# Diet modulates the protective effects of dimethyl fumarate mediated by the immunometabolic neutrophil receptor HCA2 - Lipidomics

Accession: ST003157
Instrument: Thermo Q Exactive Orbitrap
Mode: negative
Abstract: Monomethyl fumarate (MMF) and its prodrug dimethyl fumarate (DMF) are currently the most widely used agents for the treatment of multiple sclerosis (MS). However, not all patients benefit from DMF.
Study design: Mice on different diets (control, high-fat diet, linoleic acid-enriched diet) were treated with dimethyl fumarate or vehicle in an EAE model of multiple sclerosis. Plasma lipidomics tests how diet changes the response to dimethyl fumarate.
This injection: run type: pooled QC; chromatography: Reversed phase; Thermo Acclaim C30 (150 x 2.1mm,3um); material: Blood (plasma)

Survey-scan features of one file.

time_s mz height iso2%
1283 986.7950 4.9e4 -
1283 564.9371 4.5e4 -
1283 716.8422 4.5e4 -
1283 442.8943 4.4e4 -
1283 820.8935 3.7e4 -
1283 784.8303 3.7e4 -
1283 496.9494 3.6e4 -
1283 932.8234 3.4e4 -
1283 1078.8279 3.4e4 -
1283 594.8819 3.3e4 -
1283 568.8404 3.2e4 -
1283 780.8776 3.1e4 -
1283 712.8897 3.1e4 -
1283 1132.7987 3.0e4 -
1283 638.8251 3.0e4 -
1283 1054.7814 2.8e4 -
1283 522.9150 2.8e4 -
1289 1486.1636 6.1e4 54
1289 960.8957 3.6e4 -
1294 297.1530 3.6e4 -
1294 691.6983 3.1e4 -
1294 719.7297 2.7e4 -
1297 677.6825 4.9e4 -
1297 326.1881 4.0e4 -
1297 309.1746 2.9e4 -
1300 353.2007 3.4e4 -
1303 578.8699 3.2e5 33
1303 510.8819 2.2e5 29
1303 605.8893 1.4e5 -
1303 316.9478 1.3e5 -
1303 673.8770 1.2e5 -
1303 589.9020 1.2e5 -
1303 537.9013 1.2e5 -
1303 592.8856 1.2e5 -
1303 633.1145 9.2e4 -
1303 565.1264 9.0e4 -
1303 701.1022 8.5e4 -
1303 698.8745 8.2e4 -
1303 769.0895 8.1e4 -
1303 524.8977 7.0e4 -
1303 632.9256 6.6e4 -
1303 704.8175 6.6e4 -
1303 755.8800 5.7e4 -
1303 564.9374 5.5e4 -
1303 619.9050 5.5e4 -
1303 442.8945 5.4e4 -
1303 595.8610 4.8e4 -
1303 638.8262 4.5e4 -
1303 850.9039 4.5e4 -
1303 774.8032 4.4e4 -
1303 1136.7878 4.4e4 -
1303 780.8775 4.3e4 -
1303 570.8382 4.2e4 -
1303 469.9135 4.2e4 -
1303 662.8707 4.0e4 -
1303 500.8532 3.7e4 -
1303 704.4284 3.6e4 -
1303 594.8828 3.6e4 -
1303 756.8325 3.4e4 -
1303 1554.2290 3.3e4 62
1303 990.7815 3.2e4 -
1303 1038.8143 3.2e4 -
1303 976.7673 3.1e4 -
1303 786.8191 3.1e4 -
1303 306.9189 2.8e4 -
1303 626.8762 2.7e4 -
1305 646.8578 3.1e5 34
1305 714.8455 2.9e5 36
1305 806.8776 2.9e5 -
1305 928.8376 2.8e5 -
1305 782.8331 2.2e5 -
1305 874.8656 2.1e5 -
1305 996.8247 1.7e5 -
1305 942.8530 1.7e5 -
1305 850.8205 1.6e5 -
1305 728.8610 1.3e5 -
1305 1010.8406 1.2e5 -
1305 796.8488 1.2e5 -
1305 918.8089 1.2e5 -
1305 660.8735 1.2e5 -
1305 864.8367 1.1e5 -
1305 1064.8128 1.1e5 -
1305 741.8654 9.8e4 -
1305 986.7955 9.4e4 -
1305 932.8242 9.1e4 -
1305 684.9178 8.5e4 -
1305 837.0770 8.5e4 -
1305 752.9056 8.5e4 -
1305 630.8872 8.0e4 -
1305 1078.8291 7.4e4 -
1305 820.8935 7.4e4 -
1305 766.8622 7.4e4 -
1305 784.8308 7.2e4 -
1305 809.8522 7.1e4 -
1305 888.8821 6.8e4 -
1305 1000.8113 6.8e4 -
1305 834.8502 6.7e4 -
1305 1132.8013 6.5e4 -
1305 636.8295 6.4e4 -
1305 1054.7823 6.3e4 -
